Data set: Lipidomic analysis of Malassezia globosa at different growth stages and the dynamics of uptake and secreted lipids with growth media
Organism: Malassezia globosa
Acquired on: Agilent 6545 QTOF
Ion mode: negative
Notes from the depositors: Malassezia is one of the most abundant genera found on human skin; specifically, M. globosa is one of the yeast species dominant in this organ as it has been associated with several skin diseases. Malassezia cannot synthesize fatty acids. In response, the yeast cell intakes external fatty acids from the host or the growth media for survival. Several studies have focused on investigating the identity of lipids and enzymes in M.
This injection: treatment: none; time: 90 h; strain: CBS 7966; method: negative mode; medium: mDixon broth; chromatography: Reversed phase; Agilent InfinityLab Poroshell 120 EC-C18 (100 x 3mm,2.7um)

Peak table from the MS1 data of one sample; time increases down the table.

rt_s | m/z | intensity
499 | 645.513 | 1.5e3
499 | 128.998 | 1.1e3
499 | 102.006 | 9.0e2
500 | 148.008 | 9.6e2
500 | 531.317 | 1.2e3
500 | 185.011 | 9.1e2
501 | 173.011 | 9.7e2
501 | 104.001 | 9.7e2
502 | 161.004 | 1.2e3
503 | 955.971 | 1.7e3
503 | 177.002 | 1.0e3
503 | 235.024 | 1.2e3
505 | 104.020 | 1.0e3
505 | 247.025 | 1.6e3
505 | 146.012 | 1.5e3
505 | 217.015 | 9.8e2
505 | 103.001 | 1.8e3
505 | 174.024 | 1.5e3
506 | 112.007 | 1.3e3
506 | 489.313 | 9.4e2
506 | 219.028 | 1.6e3
506 | 337.207 | 1.0e3
506 | 158.036 | 9.1e2
507 | 207.010 | 1.1e3
507 | 116.026 | 1.5e3
507 | 174.828 | 9.7e2
508 | 231.013 | 1.2e3
508 | 218.032 | 1.6e3
508 | 177.017 | 1.1e3
509 | 230.015 | 1.2e3
509 | 220.028 | 9.0e2
509 | 175.021 | 1.7e3
510 | 143.902 | 1.4e3
510 | 262.038 | 8.7e2
511 | 104.998 | 1.5e3
511 | 530.321 | 8.5e2
511 | 339.328 | 9.3e2
512 | 219.048 | 9.9e2
512 | 206.015 | 1.2e3
512 | 983.991 | 9.4e2
513 | 193.011 | 8.4e2
514 | 160.008 | 1.1e3
514 | 161.004 | 9.4e2
514 | 219.029 | 1.4e3
514 | 156.014 | 1.4e3
515 | 201.023 | 1.8e3
515 | 128.002 | 8.9e2
516 | 128.999 | 1.1e3
516 | 159.021 | 1.1e3
517 | 559.329 | 9.3e2
517 | 191.016 | 1.6e3
518 | 139.007 | 1.2e3
518 | 221.024 | 1.1e3
518 | 247.026 | 1.2e3
519 | 471.278 | 1.8e3
519 | 417.284 | 9.4e2
520 | 459.278 | 1.6e3
520 | 416.327 | 1.2e3
520 | 294.183 | 9.9e2
520 | 729.180 | 9.0e2
520 | 329.270 | 8.5e2
521 | 567.539 | 1.5e3
521 | 326.188 | 9.3e2
521 | 591.465 | 9.2e2
521 | 387.098 | 9.1e2
521 | 505.334 | 1.2e3
521 | 415.271 | 1.1e3
521 | 461.332 | 1.1e3
521 | 471.381 | 8.5e2
521 | 460.333 | 1.6e3
521 | 166.042 | 1.4e3
521 | 265.149 | 1.3e3
521 | 284.286 | 1.2e3
521 | 725.644 | 1.2e3
521 | 489.280 | 9.3e2
522 | 470.281 | 1.1e3
522 | 158.976 | 1.1e3
522 | 414.274 | 9.9e2
522 | 297.049 | 9.8e2
522 | 415.324 | 9.2e2
522 | 485.296 | 1.1e3
522 | 458.280 | 1.1e3
522 | 486.294 | 1.9e3
523 | 472.279 | 9.6e2
523 | 105.017 | 1.6e3
524 | 174.024 | 1.5e3
524 | 559.330 | 9.9e2
524 | 189.023 | 9.6e2
525 | 176.020 | 9.3e2
525 | 220.027 | 8.4e2
525 | 201.023 | 1.7e3
525 | 159.023 | 8.5e2
526 | 149.004 | 9.7e2
526 | 218.015 | 8.5e2
527 | 170.833 | 1.9e3
527 | 168.836 | 1.5e3
527 | 174.827 | 9.1e2
527 | 202.999 | 8.8e2
527 | 234.026 | 1.2e3
527 | 247.025 | 1.2e3
527 | 206.015 | 9.8e2
527 | 177.002 | 9.4e2
527 | 219.050 | 8.6e2
528 | 147.009 | 1.6e3
528 | 246.026 | 1.3e3
529 | 172.831 | 1.4e3
529 | 207.011 | 1.0e3
529 | 103.002 | 1.3e3
529 | 617.482 | 9.4e2
530 | 128.999 | 1.4e3
530 | 558.332 | 1.1e3
531 | 115.921 | 1.8e3
531 | 451.294 | 1.3e3
532 | 465.342 | 1.1e3
532 | 415.324 | 1.2e3
533 | 313.080 | 1.6e3
533 | 299.027 | 8.8e2
533 | 293.179 | 1.8e3
533 | 139.007 | 1.4e3
533 | 459.326 | 1.2e3
533 | 445.318 | 9.0e2
534 | 489.321 | 1.1e3
534 | 416.327 | 9.9e2
534 | 107.025 | 9.7e2
534 | 219.047 | 8.7e2
534 | 109.041 | 1.2e3
535 | 103.002 | 1.5e3
535 | 513.328 | 8.8e2
535 | 129.001 | 8.6e2
536 | 461.310 | 9.2e2
537 | 177.017 | 8.7e2
537 | 218.929 | 1.2e3
538 | 559.329 | 9.4e2
538 | 136.863 | 1.3e3
538 | 159.021 | 1.1e3
539 | 109.040 | 1.5e3
540 | 123.902 | 1.5e3
540 | 128.002 | 1.0e3
540 | 417.324 | 1.2e3
541 | 175.021 | 1.8e3
541 | 161.004 | 1.0e3
541 | 136.862 | 1.9e3
541 | 234.026 | 1.1e3
541 | 139.007 | 1.1e3
542 | 174.024 | 1.7e3
542 | 206.014 | 1.2e3
542 | 245.029 | 1.2e3
543 | 643.496 | 1.3e3
544 | 125.900 | 1.4e3
544 | 247.025 | 1.5e3
544 | 160.008 | 1.2e3
545 | 530.321 | 1.3e3
546 | 231.012 | 1.0e3
547 | 710.538 | 1.7e3
547 | 311.297 | 1.1e3
547 | 489.315 | 1.0e3
547 | 235.023 | 1.1e3
547 | 128.998 | 1.1e3
547 | 559.331 | 1.1e3
547 | 174.828 | 8.6e2
548 | 129.021 | 1.9e3
548 | 485.316 | 1.0e3
548 | 148.008 | 9.3e2
548 | 219.049 | 8.8e2
549 | 173.011 | 8.5e2
549 | 190.019 | 1.7e3
550 | 173.027 | 8.5e2
550 | 103.002 | 1.9e3
550 | 112.007 | 1.6e3
550 | 104.998 | 1.5e3
551 | 915.600 | 1.2e3
551 | 221.025 | 1.1e3
552 | 737.183 | 1.2e3
552 | 161.004 | 9.7e2
552 | 247.026 | 1.1e3
552 | 192.015 | 8.5e2
553 | 738.194 | 8.5e2
554 | 132.013 | 1.8e3
554 | 177.001 | 9.9e2
555 | 221.009 | 8.5e2
555 | 107.025 | 8.8e2
556 | 783.172 | 1.7e3
556 | 146.013 | 1.7e3
557 | 247.025 | 1.4e3
558 | 811.185 | 8.7e2
558 | 159.022 | 8.7e2
558 | 159.032 | 8.4e2
559 | 149.004 | 1.5e3
559 | 429.286 | 1.4e3
559 | 457.299 | 9.0e2
560 | 207.011 | 1.0e3
561 | 235.023 | 1.1e3
561 | 219.049 | 8.5e2
561 | 231.013 | 9.1e2
562 | 293.180 | 9.3e2
562 | 109.041 | 1.3e3
562 | 182.988 | 1.8e3
563 | 593.480 | 1.7e3
563 | 191.017 | 1.4e3
565 | 129.002 | 1.1e3
565 | 177.018 | 1.1e3
567 | 207.011 | 1.2e3
567 | 247.023 | 1.7e3
567 | 206.014 | 1.2e3
568 | 218.015 | 8.6e2
568 | 234.026 | 1.5e3
569 | 558.333 | 8.7e2
570 | 230.015 | 9.5e2
570 | 123.902 | 1.7e3
571 | 219.029 | 1.3e3
571 | 231.013 | 1.3e3
572 | 274.022 | 1.2e3
572 | 275.019 | 9.9e2
572 | 119.026 | 8.6e2
574 | 246.065 | 8.5e2
575 | 128.998 | 1.4e3
576 | 182.988 | 1.4e3
576 | 516.325 | 1.1e3
577 | 687.541 | 9.8e2
577 | 220.028 | 9.5e2
577 | 715.518 | 9.0e2
577 | 173.029 | 9.0e2
577 | 176.020 | 1.3e3
578 | 177.001 | 8.8e2
578 | 219.011 | 8.7e2
579 | 538.414 | 1.2e3
579 | 159.022 | 9.1e2
580 | 231.011 | 1.1e3
580 | 165.041 | 8.9e2
580 | 186.956 | 8.6e2
580 | 219.027 | 1.2e3
580 | 239.060 | 1.2e3
581 | 134.894 | 8.4e2
582 | 206.014 | 1.5e3
583 | 594.483 | 9.5e2
583 | 219.049 | 8.4e2
584 | 235.023 | 1.0e3
585 | 156.013 | 1.6e3
585 | 955.971 | 1.5e3
585 | 513.329 | 1.0e3
586 | 221.009 | 8.5e2
586 | 177.017 | 9.0e2
586 | 337.207 | 9.2e2
587 | 148.008 | 1.0e3
588 | 261.041 | 8.4e2
588 | 116.929 | 8.4e2
589 | 247.024 | 1.4e3
589 | 132.923 | 1.2e3
589 | 161.005 | 1.1e3
589 | 407.297 | 9.6e2
589 | 105.017 | 1.4e3
589 | 230.014 | 9.4e2
589 | 451.293 | 1.6e3
589 | 173.028 | 8.4e2
590 | 233.029 | 1.2e3
590 | 339.201 | 1.6e3
590 | 293.178 | 8.6e2
590 | 174.828 | 9.1e2
591 | 231.012 | 1.1e3
591 | 104.997 | 1.4e3
591 | 262.038 | 8.7e2
592 | 133.009 | 1.9e3
592 | 175.021 | 1.8e3
592 | 219.028 | 1.7e3
592 | 112.007 | 1.5e3
592 | 593.480 | 1.6e3
593 | 218.032 | 1.4e3
593 | 671.526 | 1.1e3
593 | 246.065 | 1.0e3
593 | 161.004 | 8.6e2
594 | 176.020 | 9.3e2
595 | 115.920 | 1.9e3
595 | 284.268 | 8.6e2
596 | 218.014 | 9.2e2
596 | 221.024 | 9.4e2
597 | 245.029 | 8.7e2
597 | 128.002 | 1.2e3
597 | 207.010 | 1.0e3
597 | 217.035 | 8.5e2
597 | 489.315 | 1.0e3
599 | 175.873 | 8.9e2
599 | 275.019 | 9.7e2
600 | 234.026 | 1.1e3
601 | 116.026 | 1.1e3
601 | 104.001 | 8.7e2
602 | 160.010 | 1.0e3
605 | 172.830 | 1.5e3
605 | 207.011 | 1.1e3
605 | 119.025 | 1.3e3
606 | 489.310 | 8.8e2
607 | 109.041 | 1.0e3
607 | 206.015 | 1.0e3
608 | 245.028 | 1.4e3
608 | 673.543 | 1.4e3
608 | 231.011 | 1.1e3
608 | 674.548 | 1.0e3
609 | 247.025 | 1.5e3
609 | 176.020 | 1.1e3
610 | 249.021 | 1.6e3
611 | 177.002 | 1.0e3
613 | 247.027 | 1.4e3
613 | 192.015 | 8.5e2
614 | 1033.909 | 8.7e2
614 | 245.029 | 1.1e3
614 | 112.007 | 1.8e3
615 | 190.019 | 1.8e3
615 | 116.928 | 1.1e3
615 | 221.025 | 1.1e3
615 | 159.025 | 9.9e2
616 | 161.004 | 1.2e3
617 | 201.055 | 9.1e2
617 | 513.329 | 1.2e3
617 | 559.330 | 1.1e3
617 | 177.017 | 1.1e3
618 | 230.015 | 1.0e3
618 | 247.025 | 1.4e3
618 | 293.180 | 1.1e3
618 | 116.025 | 9.9e2
619 | 530.321 | 1.3e3
619 | 139.007 | 1.2e3
619 | 489.315 | 1.3e3
619 | 231.011 | 1.2e3
619 | 337.206 | 9.0e2
620 | 129.003 | 9.2e2
620 | 105.017 | 1.3e3
621 | 115.921 | 1.8e3
621 | 739.516 | 1.7e3
621 | 461.311 | 1.2e3
621 | 109.040 | 1.2e3
621 | 575.470 | 8.7e2
622 | 247.062 | 9.5e2
622 | 674.537 | 9.4e2
622 | 123.902 | 1.9e3
622 | 558.333 | 8.9e2
622 | 284.269 | 9.7e2
622 | 230.013 | 8.6e2
623 | 339.329 | 8.7e2
623 | 525.454 | 8.4e2
623 | 159.022 | 1.0e3
624 | 156.014 | 1.4e3
624 | 701.587 | 1.0e3
625 | 219.028 | 1.3e3
625 | 168.836 | 1.3e3
625 | 200.022 | 9.1e2
626 | 146.012 | 1.5e3
626 | 160.009 | 1.0e3
627 | 218.032 | 1.8e3
627 | 102.005 | 9.3e2
628 | 185.010 | 9.5e2
628 | 148.008 | 9.2e2
628 | 233.030 | 9.1e2
629 | 159.022 | 1.0e3
630 | 142.925 | 9.2e2
631 | 206.015 | 9.1e2
631 | 155.017 | 8.6e2
631 | 245.028 | 1.2e3
632 | 885.203 | 1.4e3
632 | 859.197 | 1.2e3
633 | 812.203 | 1.2e3
634 | 811.202 | 1.8e3
634 | 858.191 | 1.5e3
634 | 219.029 | 1.5e3
634 | 856.193 | 9.3e2
634 | 113.003 | 1.8e3
634 | 247.062 | 9.3e2
634 | 154.985 | 8.7e2
634 | 551.471 | 8.4e2
635 | 233.030 | 9.0e2
635 | 220.028 | 1.0e3
635 | 193.012 | 1.0e3
635 | 177.002 | 9.0e2
635 | 116.929 | 8.5e2
635 | 263.035 | 8.5e2
636 | 247.024 | 1.7e3
636 | 128.002 | 1.4e3
636 | 173.011 | 1.3e3
637 | 146.012 | 1.8e3
637 | 275.019 | 8.4e2
637 | 219.048 | 8.4e2
637 | 262.038 | 9.6e2
638 | 159.021 | 1.0e3
638 | 202.998 | 8.5e2
639 | 245.029 | 9.2e2
639 | 176.019 | 9.9e2
639 | 219.010 | 9.5e2
640 | 517.322 | 9.3e2
640 | 234.026 | 1.3e3
640 | 326.188 | 9.4e2
641 | 471.383 | 9.5e2
641 | 109.041 | 9.4e2
642 | 231.012 | 1.4e3
642 | 219.026 | 1.3e3
642 | 530.320 | 1.3e3
642 | 274.021 | 8.8e2
643 | 185.010 | 8.6e2
644 | 119.025 | 1.0e3
645 | 104.001 | 9.1e2
645 | 175.873 | 8.8e2
646 | 207.010 | 1.3e3
646 | 125.900 | 1.1e3
